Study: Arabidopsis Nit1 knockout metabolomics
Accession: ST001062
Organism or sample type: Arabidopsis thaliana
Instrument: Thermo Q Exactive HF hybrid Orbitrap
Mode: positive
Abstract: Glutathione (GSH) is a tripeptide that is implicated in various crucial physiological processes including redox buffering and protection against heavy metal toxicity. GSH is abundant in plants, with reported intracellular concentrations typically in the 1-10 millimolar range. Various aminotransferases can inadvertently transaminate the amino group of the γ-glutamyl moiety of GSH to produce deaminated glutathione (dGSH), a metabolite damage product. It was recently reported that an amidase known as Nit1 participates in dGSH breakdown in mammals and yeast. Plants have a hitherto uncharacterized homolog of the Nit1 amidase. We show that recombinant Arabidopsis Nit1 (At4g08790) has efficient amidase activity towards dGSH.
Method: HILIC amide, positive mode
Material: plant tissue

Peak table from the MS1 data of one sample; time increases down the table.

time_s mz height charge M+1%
401 254.1172 3.2e6 1 9
401 268.1328 1.2e6 1 9
401 482.2601 9.0e5 1 20
401 233.1862 8.2e5 - -
401 340.0889 7.5e5 1 11
401 310.0781 5.6e5 1 12
401 248.0355 1.4e6 - -
401 475.1581 1.2e6 1 19
401 459.1839 7.5e5 1 26
401 74.0965 3.9e6 - -
402 118.0863 3.1e6 1 6
402 352.1627 6.1e5 - -
402 118.0652 1.7e6 - -
402 115.1231 5.4e5 - -
403 125.0711 4.5e6 1 5
403 95.0605 1.7e6 1 4
403 144.0787 8.1e5 - -
403 112.8958 1.1e6 - -
403 72.0809 8.1e5 - -
403 214.1021 7.4e5 - -
403 77.0390 5.8e5 - -
403 259.1477 5.7e5 1 11
404 129.1387 2.7e6 1 7
404 181.0375 1.9e6 - -
404 114.0915 1.6e6 1 9
404 87.0918 1.1e6 - -
404 147.1686 1.5e6 - -
404 113.1074 1.2e6 1 9
404 102.1279 1.1e6 - -
404 112.1122 1.1e6 - -
404 204.2206 6.2e5 1 17
404 217.2389 5.6e5 - -
405 84.0445 1.1e6 - -
405 169.0739 6.8e5 - -
405 205.0974 3.7e6 1 12
405 118.0864 1.5e6 - -
405 188.0708 1.4e6 1 13
405 281.0093 5.6e5 - -
406 241.9983 4.9e6 1 9
406 129.1387 2.9e6 - -
406 103.0544 9.2e5 - -
406 409.9212 6.6e5 - -
406 325.9597 6.6e5 - -
406 741.2247 6.5e5 - -
407 380.2184 9.0e5 1 23
408 337.0721 3.0e6 1 12
408 118.0652 1.3e6 - -
408 122.9193 7.3e5 - -
410 100.0758 4.7e6 - -
410 253.0493 1.5e6 1 7
410 254.0433 1.4e6 1 11
410 201.0890 9.7e5 - -
410 163.0901 8.3e5 - -
411 184.0195 1.4e6 1 7
412 460.7684 3.8e6 - -
412 626.6933 1.9e6 1 15
412 79.9898 1.3e6 - -
412 710.6549 1.3e6 1 16
412 240.0821 8.5e5 - -
412 794.6162 8.4e5 1 46
412 293.8488 7.1e5 - -
412 124.9282 6.3e5 - -
412 160.1082 2.1e6 - -
412 74.0965 1.7e6 - -
412 210.8824 9.6e5 - -
413 294.8434 2.2e6 - -
413 234.1257 1.5e6 - -
413 126.9209 8.6e5 - -
413 462.7663 7.2e5 - -
413 628.6914 1.2e6 - -
413 208.0139 1.2e6 - -
413 712.6532 8.1e5 - -
413 72.7102 8.0e5 - -
413 546.7283 6.3e5 - -
413 378.8048 5.7e5 - -
413 132.1020 3.9e6 1 7
413 556.0149 2.4e6 1 19
413 182.0580 1.4e6 - -
413 518.0590 1.2e6 1 22
413 86.0965 6.3e5 - -
414 438.1020 5.9e5 1 25
414 400.1462 1.4e6 1 16
414 144.1021 1.3e6 1 4
414 242.0614 1.3e6 1 11
414 238.0932 1.0e6 1 6
415 307.0793 2.9e6 1 11
415 88.0758 4.7e6 - -
417 113.1074 3.3e6 1 7
417 118.0864 2.5e6 - -
417 129.1387 1.3e6 1 8
417 87.0918 8.3e5 1 4
418 404.1555 5.7e5 - -
418 396.0552 6.9e5 1 14
418 72.0809 6.9e5 - -
418 98.0966 6.7e5 - -
419 74.0965 4.8e6 - -
419 268.0674 2.1e6 1 8
419 130.0864 1.0e6 - -
419 88.0758 5.4e6 - -
419 145.0795 2.9e6 - -
419 116.0707 1.1e6 1 5
419 188.1106 6.4e5 - -
419 92.0370 5.5e5 - -
420 150.0948 1.4e6 1 19
420 156.0421 4.8e6 1 11
420 147.0475 8.4e5 - -
420 150.0948 3.8e6 1 7
420 130.0863 2.3e6 1 6
420 188.0507 1.2e6 - -
420 164.0740 8.7e5 - -
421 145.0795 3.1e6 - -
421 291.2343 2.3e6 - -
421 126.1367 2.0e6 - -
421 282.1778 1.3e6 - -
421 84.0445 1.1e6 - -
421 128.1401 9.6e5 - -
421 257.2648 7.6e5 - -
422 474.1612 9.2e5 1 29
423 141.0005 1.6e6 1 8
423 263.0530 9.2e5 - -
423 214.0802 6.9e5 - -
423 214.1015 5.6e5 - -
424 86.0965 4.7e6 1 5
424 208.0139 9.6e5 - -
424 116.0707 8.4e5 - -
426 84.0445 8.8e5 - -
426 113.1074 8.5e5 1 8
426 115.1231 6.3e5 - -
427 74.0965 4.5e6 - -
427 260.0535 1.8e6 1 10
427 129.1387 9.7e5 - -
427 235.0572 8.6e5 1 6
427 118.0653 1.4e6 - -
427 332.1343 9.7e5 1 14
427 139.9148 8.3e5 - -
427 72.0809 7.2e5 - -
427 412.1827 1.8e6 1 16
427 492.1395 7.0e5 1 21
428 229.1550 2.2e6 1 12
429 129.1215 4.5e6 1 6
429 186.1603 3.0e6 1 10
429 131.1292 2.6e6 1 6
429 335.0742 1.4e6 1 13
429 130.0500 1.7e6 - -
430 342.1412 1.3e6 1 15
430 180.0880 5.9e5 - -
431 74.0965 4.7e6 - -
431 263.0531 4.5e6 1 8
431 84.0445 9.7e5 1 6
431 129.1387 8.8e5 - -
431 72.0809 7.7e5 - -
431 113.1074 7.6e5 - -
432 118.0864 5.1e6 - -
432 325.1397 2.6e6 1 16
432 308.1131 5.9e5 - -
433 576.2294 6.6e5 1 31
434 386.1305 1.5e6 1 18
434 224.0775 1.3e6 1 8
434 116.0709 8.9e5 - -
434 74.0601 7.1e5 - -
434 321.0950 2.3e6 1 12
435 74.0965 4.6e6 - -
436 282.1200 4.2e6 1 11
436 338.1093 1.4e6 1 13
436 217.1185 7.6e5 1 11
436 305.1210 6.0e5 1 15
436 176.0110 7.6e5 - -
437 131.1292 1.4e6 - -
437 74.0601 8.3e5 - -
438 101.0421 3.6e6 1 5
438 158.0611 1.9e6 1 5
438 174.0352 1.7e6 1 6
438 133.0319 1.7e6 1 6
438 70.0653 1.7e6 1 4
438 118.0686 1.1e6 - -
438 439.2190 9.8e5 1 20
438 271.1513 5.5e5 - -
439 255.0978 3.8e6 1 12
439 123.0554 1.4e6 - -
439 259.1477 9.1e5 1 13
439 77.0390 5.9e5 - -
439 214.1019 5.7e5 - -
440 250.1474 3.1e6 1 10
440 304.0796 1.6e6 - -
440 288.1044 1.0e6 - -
440 72.0809 1.5e6 - -
440 214.0802 5.6e5 - -
441 86.0601 2.3e6 1 4
441 103.0867 1.9e6 1 6
441 307.0243 1.2e6 1 9
441 344.9803 9.8e5 - -
441 84.0445 9.1e5 - -
441 329.0062 8.8e5 - -
441 309.0408 8.8e5 - -
441 118.0863 5.2e6 - -
441 404.1556 2.7e6 1 20
441 409.1110 2.5e6 1 18
441 432.1868 1.1e6 1 27
442 263.0531 1.3e6 - -
442 118.0654 1.2e6 - -
442 247.0790 8.9e5 1 12
442 197.0325 1.2e6 1 6
443 141.0660 3.2e6 1 7
443 181.0585 2.7e6 1 7
443 74.0965 4.8e6 - -
444 380.0780 1.6e6 1 14
444 364.1040 1.4e6 1 12
444 260.0534 1.2e6 1 9
444 129.1387 5.8e5 - -
445 156.1133 6.6e5 1 9
446 244.0794 1.1e6 - -
446 319.1404 8.1e5 - -
446 249.0373 8.0e5 - -
446 350.0864 5.9e5 - -
447 131.1292 2.6e6 1 5
447 233.0634 1.1e6 1 9
447 84.0445 1.1e6 - -
447 233.0247 9.2e5 1 8
447 196.0234 8.7e5 - -
447 194.1178 8.3e5 - -
447 102.1279 7.4e5 1 10
447 242.1582 6.7e5 - -
447 175.1191 5.3e5 - -
447 162.0762 5.4e6 1 6
447 130.0500 2.1e6 - -
448 89.0710 2.5e6 1 3
448 72.0445 6.3e5 - -
448 559.0952 5.8e5 - -
449 319.1003 3.4e6 1 13
450 323.0742 9.7e5 - -
451 147.0958 2.1e6 1 11
451 277.1220 9.5e5 1 14
451 339.0480 6.6e5 1 15
451 240.1266 3.1e6 1 10
452 469.0984 2.4e6 1 17
452 452.0718 2.0e6 1 17
452 474.0538 1.2e6 1 15
452 497.1297 1.0e6 1 17
452 512.0097 1.0e6 1 17
452 490.0277 1.0e6 1 13
452 394.0969 9.3e5 1 17
452 142.0687 7.2e5 - -
452 160.1082 1.0e6 1 5
452 147.0668 6.4e5 - -
453 84.0445 9.5e5 - -
453 98.0602 2.3e6 1 5
453 399.0693 1.0e6 - -
453 89.1074 6.3e5 - -
453 378.1400 5.6e5 - -
453 383.0952 5.3e6 1 18
453 497.9940 3.0e6 - -
453 217.0507 2.8e6 - -
453 130.0500 2.7e6 - -
453 236.1317 2.3e6 - -
453 182.0816 1.5e6 - -
453 258.1138 1.3e6 - -
453 496.0356 1.1e6 1 14
453 319.1005 1.1e6 - -
453 210.1102 7.9e5 - -
453 483.1138 7.8e5 - -
453 499.9904 7.0e5 - -
453 476.0120 6.9e5 - -
453 249.0373 6.8e5 - -
453 106.0500 6.3e5 - -
453 180.0493 6.0e5 - -
453 154.0951 5.5e5 - -
454 70.0653 2.7e6 - -
454 214.1018 5.5e5 - -
455 90.9767 1.8e6 - -
455 116.0655 5.8e5 - -
456 362.0705 4.4e6 1 14
456 550.0074 2.5e6 1 15
456 462.0327 2.3e6 - -
456 162.0503 1.7e6 - -
456 158.9642 1.2e6 - -
456 348.0548 8.5e5 - -
456 617.9949 7.0e5 - -
456 160.0346 3.7e6 - -
456 226.9516 3.2e6 - -
456 236.0717 2.8e6 1 13
456 221.0034 2.2e6 1 4
456 177.1561 1.7e6 - -
456 168.0455 1.6e6 - -
456 242.9854 8.6e5 - -
456 218.0282 8.6e5 - -
456 184.0404 8.4e5 - -
456 424.0403 6.3e5 - -
456 200.0177 5.4e5 - -
457 162.0584 4.3e6 - -
457 187.1134 3.2e6 1 8
457 64.0160 2.9e6 - -
457 178.0356 5.2e6 - -
457 138.0526 2.6e6 - -
457 114.0374 1.3e6 - -
457 132.0479 5.3e6 1 5
457 276.0031 2.1e6 - -
457 154.1678 2.0e6 - -
457 215.1392 1.9e6 - -
457 468.0043 1.9e6 1 14
457 130.0322 1.0e6 - -
457 446.0223 1.0e6 - -
457 366.0654 9.8e5 - -
457 128.0529 8.3e5 - -
457 441.0680 7.8e5 - -
457 182.0787 7.0e5 - -
458 198.0420 2.9e6 1 9
458 72.0809 2.9e6 1 3
458 344.0836 2.7e6 1 12
458 217.0507 1.2e6 - -
458 87.0442 1.1e6 - -
458 286.1402 6.2e5 - -
459 130.0864 5.2e6 1 5
459 213.0372 4.9e6 1 9
459 182.0305 2.1e6 - -
459 240.0504 1.9e6 - -
459 342.1762 1.3e6 - -
459 240.0845 1.3e6 - -
459 86.0601 1.1e6 - -
459 323.1204 9.5e5 - -
459 696.1775 9.1e5 - -
459 117.0678 8.8e5 - -
459 87.0264 7.4e5 - -
459 160.0969 3.3e6 1 11
459 347.1316 2.3e6 1 15
459 81.0216 2.2e6 - -
459 162.0406 2.1e6 - -
459 198.0974 1.5e6 - -
459 81.0231 1.3e6 - -
459 212.0532 1.3e6 - -
459 308.1222 1.1e6 - -
459 257.0634 1.1e6 - -
460 316.1605 1.1e6 - -
460 218.1025 1.1e6 - -
460 364.0862 8.3e5 - -
460 162.1125 8.0e5 - -
460 175.1405 8.8e5 - -
460 229.0322 7.9e5 - -
460 298.1151 6.9e5 - -
460 180.0868 6.2e5 - -
460 227.1392 2.2e6 - -
460 337.0900 1.5e6 - -
460 263.0741 1.5e6 - -
460 102.0551 1.2e6 - -
460 154.1557 9.9e5 - -
460 119.0897 8.4e5 - -
460 466.0463 7.4e5 - -
460 66.1157 7.1e5 - -
461 77.0389 6.0e5 - -
461 272.1342 7.6e5 - -
461 214.1012 6.0e5 - -
462 300.1657 2.9e6 1 12
462 228.1080 1.4e6 - -
462 255.1078 6.1e5 - -
462 302.1349 5.4e5 - -
462 249.0374 4.9e6 1 8
462 131.1293 3.7e6 - -
462 256.0818 2.9e6 1 15
462 260.1151 1.3e6 - -
462 247.1002 1.3e6 - -
462 191.1215 1.3e6 - -
462 102.1279 1.1e6 - -
462 143.0817 1.0e6 - -
462 129.0369 9.1e5 - -
462 100.1122 8.6e5 - -
462 113.1074 8.5e5 - -
462 124.0395 8.4e5 - -
462 163.0901 7.1e5 - -
462 111.0918 6.9e5 - -
462 87.0918 5.9e5 - -
462 115.1231 5.9e5 - -
463 175.1079 2.8e6 1 5
464 325.1398 2.3e6 1 16
464 118.0652 1.8e6 - -
464 647.1583 1.6e6 1 23
464 474.0329 1.2e6 1 15
464 458.0589 8.7e5 1 13
464 356.1201 8.3e5 1 29
464 214.0802 6.7e5 - -
464 384.1154 5.4e5 - -
464 187.0790 5.4e5 - -
465 98.0602 1.7e6 1 8
465 203.0528 2.5e6 1 6
465 84.0445 1.2e6 - -
465 219.0268 1.2e6 - -
465 333.1160 9.9e5 1 18
465 205.1185 1.2e6 - -
465 445.0272 9.3e5 1 16
465 461.0012 8.6e5 - -
465 213.1239 6.2e5 1 12
466 148.0249 6.3e5 - -
466 240.1709 6.3e5 1 14
467 400.1468 8.9e5 1 15
468 122.0813 4.8e6 1 4
468 229.0322 1.5e6 1 7
468 231.1705 1.2e6 - -
468 245.0061 1.0e6 - -
468 132.0656 5.9e5 - -
468 118.0864 3.0e6 - -
468 220.1182 1.4e6 1 8
469 321.1160 1.5e6 1 11
